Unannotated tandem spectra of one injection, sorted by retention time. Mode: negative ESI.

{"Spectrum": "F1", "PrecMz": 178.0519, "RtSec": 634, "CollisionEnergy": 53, "peak_list": [[50.3477, 48], [65.2275, 56], [71.4240, 54], [90.2432, 52], [91.9927, 100], [100.8152, 57]]}

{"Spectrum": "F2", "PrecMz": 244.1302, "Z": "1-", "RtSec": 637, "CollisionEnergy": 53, "peak_list": [[91.9891, 62], [116.0735, 87], [237.1274, 41], [244.1309, 100]]}

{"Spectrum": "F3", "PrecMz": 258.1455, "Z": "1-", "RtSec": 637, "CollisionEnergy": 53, "peak_list": [[85.9019, 54], [90.8960, 53], [91.9896, 88], [104.9322, 50], [129.1051, 85], [253.9131, 53], [258.1456, 100]]}

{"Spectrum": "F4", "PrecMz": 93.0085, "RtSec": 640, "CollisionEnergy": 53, "peak_list": [[58.2805, 69], [64.0072, 59], [65.0147, 100], [93.0108, 77]]}

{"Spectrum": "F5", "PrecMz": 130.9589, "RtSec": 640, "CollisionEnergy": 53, "peak_list": [[77.5835, 52], [88.7610, 62], [91.9881, 56], [91.9929, 100], [102.6030, 50]]}

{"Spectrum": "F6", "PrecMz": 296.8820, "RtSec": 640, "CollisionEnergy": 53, "peak_list": [[91.9896, 84], [258.0225, 87], [281.1455, 100], [281.1772, 75]]}

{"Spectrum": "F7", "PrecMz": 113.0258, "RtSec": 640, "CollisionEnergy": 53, "peak_list": [[68.9959, 100]]}

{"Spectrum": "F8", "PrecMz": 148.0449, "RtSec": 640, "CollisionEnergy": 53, "peak_list": [[55.6451, 63], [81.0787, 74], [82.5501, 77], [91.9921, 100], [92.3924, 93], [100.8259, 81], [123.1538, 81], [131.7305, 81]]}

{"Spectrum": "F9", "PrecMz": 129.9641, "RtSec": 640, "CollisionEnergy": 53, "peak_list": [[52.9125, 76], [58.4382, 89], [71.3084, 100], [74.2481, 96], [77.1610, 96], [109.2958, 99]]}

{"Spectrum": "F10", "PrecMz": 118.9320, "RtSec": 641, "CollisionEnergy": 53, "peak_list": [[53.2076, 46], [59.0137, 100], [61.6324, 46], [74.7750, 67], [102.2481, 48], [116.4224, 52]]}

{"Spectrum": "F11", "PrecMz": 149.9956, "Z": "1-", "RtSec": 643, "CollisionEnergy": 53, "peak_list": [[54.2373, 27], [57.3254, 24], [64.7077, 29], [66.4030, 32], [83.7020, 32], [91.9910, 100], [97.9871, 31], [135.2668, 34]]}

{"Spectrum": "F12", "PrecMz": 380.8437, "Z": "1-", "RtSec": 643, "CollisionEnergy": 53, "peak_list": [[72.9927, 12], [77.9375, 16], [91.9926, 35], [107.8531, 14], [108.0927, 14], [115.0826, 15], [128.9609, 100], [143.0037, 16], [243.8339, 18], [296.8807, 17]]}

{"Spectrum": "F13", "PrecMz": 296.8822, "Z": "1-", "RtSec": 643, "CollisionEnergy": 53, "peak_list": [[82.0606, 71], [91.9899, 100], [101.8804, 67], [157.9162, 67], [277.9099, 65]]}

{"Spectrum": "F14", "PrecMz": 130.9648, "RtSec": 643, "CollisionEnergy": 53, "peak_list": [[62.9285, 22], [84.0662, 21], [91.9907, 100], [126.0723, 24]]}

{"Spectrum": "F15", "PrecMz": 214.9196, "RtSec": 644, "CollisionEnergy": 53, "peak_list": [[75.9823, 63], [81.0387, 58], [91.9887, 100], [118.1521, 65]]}

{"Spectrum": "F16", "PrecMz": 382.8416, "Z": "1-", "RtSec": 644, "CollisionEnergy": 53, "peak_list": [[58.0575, 49], [75.0508, 49], [91.9925, 100], [154.0665, 65]]}

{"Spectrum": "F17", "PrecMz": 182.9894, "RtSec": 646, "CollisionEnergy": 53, "peak_list": [[68.9958, 100], [112.9871, 22]]}

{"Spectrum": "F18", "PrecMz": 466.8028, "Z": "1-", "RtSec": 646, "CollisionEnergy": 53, "peak_list": [[58.6328, 58], [60.5719, 57], [63.2951, 69], [86.7302, 69], [91.9899, 74], [111.3779, 73], [112.7938, 65], [119.2194, 73], [128.9607, 100]]}

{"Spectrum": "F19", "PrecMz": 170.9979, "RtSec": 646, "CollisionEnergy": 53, "peak_list": [[74.4339, 4], [80.9657, 100], [86.7227, 4]]}

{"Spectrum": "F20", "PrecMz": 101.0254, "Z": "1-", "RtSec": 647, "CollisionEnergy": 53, "peak_list": [[73.0298, 67], [74.3404, 58], [75.3423, 68], [83.0381, 75], [91.9910, 100]]}

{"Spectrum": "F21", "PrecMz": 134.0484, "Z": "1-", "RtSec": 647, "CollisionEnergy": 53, "peak_list": [[83.8691, 11], [91.9886, 48], [91.9947, 27], [92.0263, 21], [107.0378, 41], [134.0486, 100]]}

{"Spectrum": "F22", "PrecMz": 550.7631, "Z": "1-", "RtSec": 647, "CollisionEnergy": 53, "peak_list": [[147.0048, 87], [150.9529, 85], [360.2026, 98], [505.5666, 100]]}

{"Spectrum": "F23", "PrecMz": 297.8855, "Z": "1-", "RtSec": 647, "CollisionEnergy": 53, "peak_list": [[52.0602, 32], [91.9904, 100], [117.0602, 32], [225.0481, 36]]}

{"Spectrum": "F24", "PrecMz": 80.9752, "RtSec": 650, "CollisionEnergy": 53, "peak_list": [[54.7776, 78], [57.0317, 78], [57.1126, 100], [64.7167, 78], [69.0135, 86]]}

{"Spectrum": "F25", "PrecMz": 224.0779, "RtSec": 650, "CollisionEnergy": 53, "peak_list": [[50.9828, 53], [59.0138, 100], [71.0140, 68], [72.7841, 59], [74.8084, 49], [75.4633, 45], [80.1908, 49], [92.2708, 53], [159.2102, 54]]}

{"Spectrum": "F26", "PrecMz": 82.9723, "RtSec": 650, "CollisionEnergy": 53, "peak_list": [[53.0515, 76], [80.7275, 100]]}

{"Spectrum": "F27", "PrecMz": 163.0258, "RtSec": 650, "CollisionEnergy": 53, "peak_list": [[56.8346, 82], [72.2815, 82], [73.2682, 100], [90.7060, 83], [133.2409, 92]]}

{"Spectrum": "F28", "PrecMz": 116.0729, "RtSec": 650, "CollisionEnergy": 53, "peak_list": [[53.4313, 28], [54.1904, 28], [55.3725, 30], [68.0834, 29], [91.9892, 39], [94.6184, 33], [107.6517, 33], [116.0731, 100]]}

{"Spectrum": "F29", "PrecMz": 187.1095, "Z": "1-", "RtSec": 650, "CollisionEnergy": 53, "peak_list": [[72.8502, 51], [78.3424, 60], [91.9875, 54], [91.9926, 100], [93.3190, 46], [104.8316, 47], [130.2659, 69], [164.5348, 49], [187.1102, 75]]}

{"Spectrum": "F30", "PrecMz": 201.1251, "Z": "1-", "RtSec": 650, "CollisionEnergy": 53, "peak_list": [[53.2829, 51], [64.7054, 60], [73.2932, 60], [76.9387, 69], [77.7009, 57], [80.4597, 56], [85.3791, 57], [85.8306, 58], [91.9902, 100], [119.7501, 74], [129.7048, 65], [133.5393, 63], [182.2809, 67]]}

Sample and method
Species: Mus musculus
Mass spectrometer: Thermo Q Exactive Orbitrap
Sample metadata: treatment: vehicle (saline); material: duodenum intestinal content; time: 4 h after injection; sample source: Intestinal content; chromatography: HILIC; Merck SeQuant ZIC-HILIC (150 x 2.1 mm, 5 µm); treatment group: Vehicle
Study: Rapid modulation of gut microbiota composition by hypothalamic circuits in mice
